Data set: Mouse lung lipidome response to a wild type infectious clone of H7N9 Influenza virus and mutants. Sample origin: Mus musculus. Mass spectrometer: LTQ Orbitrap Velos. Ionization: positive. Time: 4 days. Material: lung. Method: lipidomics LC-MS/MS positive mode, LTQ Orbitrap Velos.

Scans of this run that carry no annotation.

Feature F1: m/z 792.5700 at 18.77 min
(605.5929 10)
(606.7217 22)
(607.5909 100)
(774.5846 6)

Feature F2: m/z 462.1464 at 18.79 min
(308.3063 8)
(399.2000 11)
(417.2874 10)
(444.3199 35)
(445.0807 100)

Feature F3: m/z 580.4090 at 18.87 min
(184.0268 85)
(439.4067 30)
(481.2137 5)
(482.3675 8)
(517.3649 8)
(520.9734 6)
(522.3785 17)
(535.3895 100)
(536.4725 5)
(562.3573 32)
(563.3698 5)

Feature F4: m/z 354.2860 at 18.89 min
(103.0559 100)
(175.0247 76)
(309.2636 4)
(336.3741 16)
(337.2007 32)

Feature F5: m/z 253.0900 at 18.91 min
(123.1262 7)
(125.0609 6)
(127.1611 5)
(137.0941 5)
(169.0476 7)
(177.0615 5)
(181.2126 5)
(193.1196 10)
(195.0529 25)
(197.1816 7)
(207.1609 14)
(210.9482 61)
(217.1499 16)
(225.2343 5)
(235.1208 100)
(235.9366 5)

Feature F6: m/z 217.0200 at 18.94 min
(115.0049 15)
(125.1020 5)
(129.1316 5)
(135.0037 5)
(147.1009 8)
(155.0476 22)
(157.1770 47)
(158.0403 8)
(159.1748 4)
(161.0578 6)
(173.0170 46)
(175.0558 7)
(175.9660 100)
(185.1576 9)
(185.9135 4)
(189.1060 10)
(199.0877 42)
(200.1433 13)

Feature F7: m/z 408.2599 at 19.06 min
(97.1272 13)
(99.0545 7)
(111.1178 5)
(123.0588 7)
(141.0909 5)
(156.9780 7)
(250.9976 9)
(278.3152 20)
(282.2847 5)
(295.1761 5)
(337.0927 5)
(345.1596 31)
(348.2009 15)
(350.2957 6)
(363.2235 99)
(364.1676 6)
(390.3122 68)
(391.3440 100)

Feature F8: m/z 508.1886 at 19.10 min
(95.0858 4)
(100.1122 4)
(104.1072 18)
(155.0100 7)
(184.0734 16)
(223.0635 28)
(281.0509 11)
(297.0823 5)
(299.0622 19)
(339.2876 6)
(355.0701 12)
(367.2844 100)

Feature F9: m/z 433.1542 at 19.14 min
(215.0815 12)
(223.0129 8)
(245.0153 7)
(271.1598 14)
(279.0724 31)
(320.9156 48)
(322.8732 10)
(335.1524 100)
(377.0618 93)
(415.2618 5)

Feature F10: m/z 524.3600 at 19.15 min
(104.1072 46)
(105.1105 13)
(184.0734 100)
(185.0770 33)
(186.0779 23)
(463.2198 18)
(506.3519 10)
(524.3621 36)

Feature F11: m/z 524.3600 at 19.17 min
(183.9792 20)
(185.0172 8)
(186.0625 5)
(339.2507 10)
(463.2108 11)
(479.1887 7)
(505.3701 27)
(506.3576 100)
(507.3415 7)

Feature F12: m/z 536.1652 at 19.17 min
(149.0450 58)
(167.0555 14)
(184.0734 6)
(185.1284 5)
(195.0029 11)
(221.0843 12)
(223.0639 10)
(225.0427 4)
(239.0950 5)
(281.0515 76)
(299.0621 100)
(326.9657 7)
(341.0185 9)
(341.3055 6)
(344.9767 25)
(359.0290 15)
(389.3533 5)
(415.0370 40)

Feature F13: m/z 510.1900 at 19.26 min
(148.9812 5)
(166.9607 5)
(184.0543 5)
(222.9874 6)
(225.0053 5)
(297.0642 4)
(299.0602 10)
(373.0900 27)
(446.4818 6)
(447.1319 58)
(464.9467 100)
(492.3969 8)

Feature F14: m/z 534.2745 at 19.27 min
(433.1737 100)
(478.2219 31)
(489.1473 16)

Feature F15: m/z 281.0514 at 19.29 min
(123.0692 5)
(137.0972 4)
(170.1746 4)
(211.1184 5)
(221.0880 66)
(235.1939 8)
(239.0247 4)
(245.2766 22)
(246.2843 12)
(263.1831 100)
(264.1525 19)

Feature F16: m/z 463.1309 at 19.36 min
(109.1286 4)
(113.0996 26)
(123.0827 4)
(141.0864 7)
(171.0834 24)
(197.1290 7)
(307.2250 18)
(343.1455 8)
(389.3167 5)
(390.2228 4)
(401.1783 8)
(405.6746 6)
(419.2822 98)
(428.4743 5)
(446.2717 54)
(447.1484 100)

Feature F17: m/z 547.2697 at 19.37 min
(329.1893 5)
(353.2243 7)
(362.3211 17)
(417.2553 7)
(441.2692 6)
(442.3637 10)
(447.3286 6)
(459.3751 6)
(484.2520 10)
(487.3082 10)
(489.3181 13)
(490.4544 9)
(491.3287 30)
(502.3775 12)
(528.5016 27)
(529.4297 100)
(530.3921 50)
(531.1791 8)

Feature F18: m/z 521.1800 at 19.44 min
(184.0496 19)
(313.3054 9)
(445.0841 10)
(447.3770 9)
(458.3509 12)
(461.3551 19)
(462.3840 10)
(463.2917 9)
(475.4322 17)
(476.2847 22)
(477.3882 12)
(485.5701 13)
(488.4813 12)
(489.4701 9)
(502.4117 60)
(503.4128 100)
(504.4079 29)
(512.7534 15)

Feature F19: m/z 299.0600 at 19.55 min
(185.1819 4)
(199.0940 13)
(211.0524 5)
(225.2255 5)
(239.2082 27)
(240.2755 5)
(249.1126 4)
(253.2214 9)
(257.2281 12)
(257.9648 5)
(263.2609 15)
(267.2243 25)
(280.3506 5)
(281.1757 63)
(282.3079 16)
(283.0092 100)

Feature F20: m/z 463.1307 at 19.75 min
(197.0158 5)
(297.1750 7)
(387.2949 4)
(403.2653 4)
(407.1377 4)
(418.1625 7)
(420.3020 7)
(427.2708 6)
(444.4587 22)
(445.4220 50)
(446.1467 100)

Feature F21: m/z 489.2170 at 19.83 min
(236.1453 5)
(281.1390 6)
(282.0304 5)
(377.0788 63)
(401.1178 8)
(426.3217 5)
(429.1181 7)
(432.2857 4)
(433.1852 100)
(444.3629 5)
(471.2703 27)
(472.3564 8)
(480.7772 5)

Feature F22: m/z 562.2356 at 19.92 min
(222.0786 17)
(324.3874 9)
(341.4146 9)
(390.3326 15)
(421.4075 27)
(443.3728 14)
(445.1946 11)
(461.3775 100)
(463.2719 12)
(475.4038 11)
(499.3769 35)
(502.3870 18)
(503.4268 9)
(504.3583 40)
(517.4475 11)
(530.3802 13)
(544.4915 82)
(545.4155 10)

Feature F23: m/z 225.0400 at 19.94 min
(110.9702 5)
(125.1367 5)
(151.0688 5)
(155.0723 5)
(165.1611 6)
(183.0591 23)
(189.0915 12)
(197.2535 8)
(207.1649 64)
(208.0408 8)
(208.9689 100)
(211.0818 4)

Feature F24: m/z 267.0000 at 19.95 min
(121.0805 5)
(123.0977 8)
(137.0743 5)
(151.1277 5)
(155.0214 6)
(165.1334 7)
(169.0714 12)
(193.0686 6)
(207.1194 6)
(208.9240 9)
(211.0750 21)
(221.1683 10)
(224.9612 10)
(231.2292 20)
(239.1988 7)
(248.1724 5)
(249.1429 100)

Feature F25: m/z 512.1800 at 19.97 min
(151.0713 5)
(184.1156 4)
(225.0854 9)
(299.0742 8)
(301.0669 6)
(373.1613 9)
(374.0409 7)
(375.0537 28)
(448.2196 6)
(449.1984 69)
(466.2840 34)
(467.1512 100)
(493.3642 21)
(494.3910 16)
(495.4225 12)

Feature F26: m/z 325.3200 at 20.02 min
(307.2612 100)
(309.9629 87)

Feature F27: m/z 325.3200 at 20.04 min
(197.2256 5)
(263.0912 4)
(265.1236 11)
(267.2794 7)
(269.3068 5)
(279.1921 14)
(280.3271 23)
(283.0924 8)
(289.2531 17)
(293.2091 5)
(307.2227 100)
(308.1351 8)

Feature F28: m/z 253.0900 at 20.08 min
(122.9994 5)
(137.1721 5)
(193.0340 12)
(195.0489 38)
(197.1708 11)
(207.1952 7)
(211.0075 42)
(212.0141 6)
(217.1556 24)
(235.1727 100)
(236.0395 8)

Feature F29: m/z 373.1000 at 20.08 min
(283.2635 100)
(284.2669 30)
(287.0073 7)
(357.0673 5)

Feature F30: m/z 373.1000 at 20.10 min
(283.2481 96)
(284.2203 23)
(310.2186 5)
(313.1159 8)
(328.2062 11)
(355.3156 10)
(357.0699 100)

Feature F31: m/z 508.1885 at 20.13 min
(148.9812 10)
(166.9388 6)
(223.0578 14)
(297.0704 15)
(371.0992 31)
(445.1293 63)
(463.0003 100)

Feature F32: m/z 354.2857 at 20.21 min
(103.0644 100)
(175.0172 74)
(266.9187 7)
(309.1585 4)
(336.2990 15)
(337.1854 39)

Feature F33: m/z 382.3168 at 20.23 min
(103.0463 100)
(175.1071 68)
(283.2352 5)
(337.3047 35)
(346.3602 5)
(347.3051 6)
(364.3478 59)
(365.2622 17)

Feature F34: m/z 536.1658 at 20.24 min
(99.0442 4)
(149.0450 53)
(167.0555 10)
(173.0809 36)
(184.0733 16)
(221.0845 11)
(223.0638 9)
(239.0947 6)
(281.0515 72)
(299.0621 100)
(326.9661 5)
(341.0185 11)
(344.9767 24)
(359.0288 16)
(364.2612 8)
(415.0371 48)

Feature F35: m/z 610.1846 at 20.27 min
(149.0450 15)
(184.0736 6)
(221.0845 28)
(239.0950 14)
(281.0515 15)
(285.0099 31)
(299.0621 22)
(344.9770 5)
(355.0702 100)
(400.9854 12)
(415.0370 9)
(418.9958 8)

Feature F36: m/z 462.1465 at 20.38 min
(377.2968 4)
(399.0873 5)
(401.3041 9)
(417.1293 11)
(418.2442 23)
(419.2320 19)
(443.3493 4)
(444.4384 23)
(445.1486 100)

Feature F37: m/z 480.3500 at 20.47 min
(104.0562 13)
(181.0354 10)
(184.0641 7)
(240.1253 16)
(273.0794 4)
(339.2845 35)
(417.3909 18)
(435.2295 36)
(462.2824 100)
(463.1902 9)

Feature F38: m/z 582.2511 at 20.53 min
(244.9979 5)
(321.0294 14)
(377.0923 62)
(433.1547 100)

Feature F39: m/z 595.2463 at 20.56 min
(184.0782 36)
(364.9967 13)
(454.4560 15)
(455.3447 13)
(488.1708 13)
(497.2657 22)
(534.7325 20)
(535.4203 24)
(537.4598 31)
(549.5416 24)
(550.3805 23)
(551.4707 15)
(552.5123 16)
(559.2836 30)
(576.4401 39)
(577.5374 100)
(586.2427 68)
(587.0350 14)

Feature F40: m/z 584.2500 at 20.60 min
(147.0207 11)
(147.1171 4)
(244.9978 32)
(321.0292 43)
(377.0919 72)
(378.0945 5)
(379.0972 7)
(433.1543 100)
(434.1582 5)
(435.1604 11)

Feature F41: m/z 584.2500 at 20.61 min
(433.1441 100)
(434.1503 7)
(435.1262 11)
(539.1667 21)

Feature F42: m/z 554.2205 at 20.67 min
(327.2495 6)
(433.2221 14)
(473.4229 8)
(491.4843 21)
(494.2306 29)
(495.2486 4)
(496.4689 7)
(509.4675 33)
(510.4000 6)
(518.4050 5)
(519.3674 4)
(536.2298 45)
(537.2374 100)

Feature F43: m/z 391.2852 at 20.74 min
(113.0191 30)
(148.9163 88)
(166.9141 19)
(260.9627 23)
(279.0990 100)
(373.2508 11)

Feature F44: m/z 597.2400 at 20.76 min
(409.2184 16)
(433.2276 14)
(456.3742 18)
(467.4313 15)
(512.2859 12)
(515.6066 18)
(517.3852 12)
(533.4701 23)
(534.5057 22)
(535.5486 12)
(536.5399 13)
(537.4135 27)
(539.4562 28)
(551.4819 23)
(552.4329 30)
(561.5862 12)
(579.2311 100)
(580.4088 17)

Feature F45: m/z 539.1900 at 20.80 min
(147.0206 21)
(149.0450 8)
(165.0312 8)
(184.0731 6)
(282.0517 6)
(283.0497 6)
(299.0630 5)
(300.0619 8)
(301.0591 8)
(302.0593 6)
(321.0290 77)
(323.0335 6)
(377.0917 100)
(378.0945 5)
(379.0982 8)
(418.0357 7)
(483.1279 20)
(539.1901 11)

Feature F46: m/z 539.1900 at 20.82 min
(377.0597 100)
(378.0336 7)
(379.0452 9)
(433.1339 64)
(434.2255 4)
(435.1634 10)
(483.0516 56)
(506.0811 6)
(521.4319 6)
(522.1374 18)

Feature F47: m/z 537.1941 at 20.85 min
(147.0206 32)
(149.0450 54)
(151.0417 14)
(184.0733 25)
(281.0512 37)
(282.0517 19)
(283.0486 44)
(299.0617 57)
(300.0623 26)
(301.0592 61)
(321.0289 72)
(322.0325 57)
(346.9741 19)
(361.0257 12)
(377.0918 68)
(378.0948 100)
(417.0351 51)
(482.1343 21)

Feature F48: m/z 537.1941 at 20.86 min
(281.0578 6)
(283.0362 10)
(377.0912 63)
(378.1097 100)
(433.1881 21)
(434.1594 74)
(481.1689 13)
(482.1545 64)
(493.3506 7)
(505.1467 24)
(520.5593 19)
(521.1769 70)

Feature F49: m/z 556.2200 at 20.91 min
(371.4197 6)
(415.3943 16)
(426.4098 5)
(457.4782 7)
(465.2990 5)
(475.4117 14)
(482.1859 5)
(493.4911 43)
(496.4834 13)
(498.4846 9)
(510.4032 17)
(511.4038 26)
(512.4391 7)
(521.4022 7)
(537.4742 8)
(538.4855 73)
(539.4478 100)
(547.4341 8)

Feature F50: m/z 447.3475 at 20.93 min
(85.0946 19)
(141.0144 76)
(148.9386 8)
(289.0416 100)
(293.3189 16)
(307.1056 34)
(343.0837 5)
(384.2307 5)
(387.1888 5)
(387.9183 5)
(389.3716 5)
(402.3403 7)
(429.2981 32)
(430.4074 13)
(431.1212 96)

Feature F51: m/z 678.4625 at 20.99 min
(100.1118 8)
(102.9051 5)
(115.1570 4)
(127.0640 5)
(142.1214 5)
(184.0733 100)
(185.0981 37)
(222.8923 5)
(233.9424 5)
(268.8425 5)
(279.1186 5)
(436.4656 4)
(514.1501 6)
(523.7062 6)

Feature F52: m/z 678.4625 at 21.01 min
(493.4988 5)
(620.4877 100)
(634.5677 9)
(660.4584 13)
(661.5006 9)

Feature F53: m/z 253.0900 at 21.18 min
(168.9638 7)
(174.9836 4)
(177.0999 6)
(179.1061 6)
(193.0479 10)
(195.0064 32)
(197.0990 8)
(207.2380 10)
(208.9209 7)
(210.9957 70)
(217.2225 19)
(221.1022 4)
(225.1404 6)
(235.1771 100)

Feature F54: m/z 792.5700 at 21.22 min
(605.7167 11)
(606.5876 15)
(607.6293 100)
(651.5602 8)
(774.5143 8)

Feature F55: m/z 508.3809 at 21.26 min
(104.0610 100)
(183.9776 7)
(355.1079 8)
(367.3377 5)
(371.1381 8)
(373.0042 4)
(421.3161 14)
(445.2043 25)
(447.1679 28)
(449.3855 6)
(463.0170 35)
(489.6738 6)
(490.4448 23)
(491.3290 6)

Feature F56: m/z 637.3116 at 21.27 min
(337.0248 8)
(393.0876 17)
(469.1187 6)
(525.1810 45)
(581.2437 100)
(637.3069 11)

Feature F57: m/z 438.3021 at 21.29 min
(266.2847 100)
(284.2953 42)
(364.2617 12)
(420.2878 19)
(438.2981 17)

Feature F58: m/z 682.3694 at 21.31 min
(393.0871 4)
(525.1807 19)
(581.2433 100)
(582.2470 20)
(637.3061 45)
(638.3093 10)

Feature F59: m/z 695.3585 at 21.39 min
(175.0956 28)
(184.1580 22)
(275.2630 27)
(395.1868 21)
(409.2383 27)
(474.6815 32)
(591.7116 55)
(594.3861 43)
(613.7031 25)
(632.5358 33)
(635.3986 49)
(637.5803 25)
(641.5154 38)
(650.1033 46)
(658.6721 29)
(677.6259 100)
(678.5175 37)
(686.4030 84)

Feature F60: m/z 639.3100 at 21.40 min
(393.0869 5)
(394.0904 9)
(395.0931 7)
(526.1850 14)
(527.1864 37)
(582.2462 25)
(583.2495 100)
(639.3118 14)

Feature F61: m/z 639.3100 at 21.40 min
(581.4164 15)
(582.3408 100)
(583.2465 83)
(584.0869 5)

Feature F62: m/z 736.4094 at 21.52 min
(183.9852 42)
(185.0655 12)
(551.6199 21)
(637.2859 10)
(719.0413 100)

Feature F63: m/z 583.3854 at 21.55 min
(219.1745 100)
(337.0241 7)
(338.0275 10)
(339.0290 9)
(393.0870 6)
(394.0902 14)
(395.0921 16)
(470.1212 6)
(471.1232 12)
(526.1835 14)
(527.1862 56)

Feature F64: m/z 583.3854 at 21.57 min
(219.1209 100)
(219.7543 10)
(526.2494 21)
(527.2418 77)

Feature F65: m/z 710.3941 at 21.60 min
(184.0828 17)
(460.6995 15)
(525.3564 29)
(581.3146 16)
(612.4073 18)
(629.4611 13)
(634.4225 16)
(637.2969 100)
(647.4558 22)
(650.7958 16)
(654.3330 13)
(665.5980 14)
(669.3201 16)
(674.6622 19)
(678.5959 13)
(691.6117 16)
(692.3896 72)
(693.5798 24)

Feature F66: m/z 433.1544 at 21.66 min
(215.0471 7)
(222.9567 4)
(244.9906 6)
(271.2266 11)
(279.0553 25)
(320.9609 30)
(322.9380 6)
(335.1612 100)
(377.0702 75)

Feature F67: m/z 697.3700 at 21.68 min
(512.4041 7)
(573.6362 7)
(599.5416 16)
(634.4466 5)
(637.2936 100)
(638.2554 7)
(652.5516 4)
(679.5226 14)

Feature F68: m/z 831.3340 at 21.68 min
(116.9683 48)
(152.9448 4)
(184.0736 71)
(195.0361 100)
(197.1542 5)
(205.2290 4)
(207.9982 8)
(234.9888 5)
(278.9853 4)
(316.6598 4)
(365.2717 4)
(397.3878 4)
(415.0375 5)
(511.6594 4)
(671.4498 5)

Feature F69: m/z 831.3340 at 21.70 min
(194.9522 100)
(645.5909 10)
(646.5459 12)
(659.2395 5)
(812.6787 12)
(813.5846 9)

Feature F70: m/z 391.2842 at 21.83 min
(71.0998 11)
(113.0878 30)
(149.0015 100)
(167.0096 21)
(251.0336 31)
(261.1417 22)
(279.1323 99)
(373.3600 11)
(374.3094 4)

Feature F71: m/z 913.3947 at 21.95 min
(277.0627 37)
(496.5456 21)
(653.4165 29)
(659.3710 34)
(727.6536 27)
(728.6392 64)
(745.4576 30)
(794.5105 25)
(825.6837 67)
(826.6340 65)
(828.5448 50)
(853.4404 25)
(854.5823 30)
(855.5353 33)
(877.7698 26)
(878.4310 21)
(895.1694 100)
(896.0303 60)

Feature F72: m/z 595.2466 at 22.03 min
(449.5176 21)
(461.5467 17)
(479.1778 28)
(488.2060 21)
(497.4796 22)
(498.3187 20)
(502.2295 18)
(505.6539 21)
(521.5707 17)
(531.6709 25)
(535.5209 21)
(539.3206 24)
(549.5706 24)
(550.4623 19)
(559.2617 27)
(576.8250 39)
(577.5835 100)
(578.4726 25)

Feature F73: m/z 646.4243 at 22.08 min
(185.0982 100)
(305.9808 15)
(543.3614 4)
(602.4349 18)

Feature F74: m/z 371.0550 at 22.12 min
(106.0193 8)
(128.9826 13)
(146.9931 9)
(194.9755 25)
(241.2230 14)
(259.1439 41)
(294.9567 12)
(311.0016 9)
(325.1281 7)
(326.2359 5)
(328.9739 100)
(329.8729 4)
(352.3725 6)
(353.1469 27)
(355.0198 32)
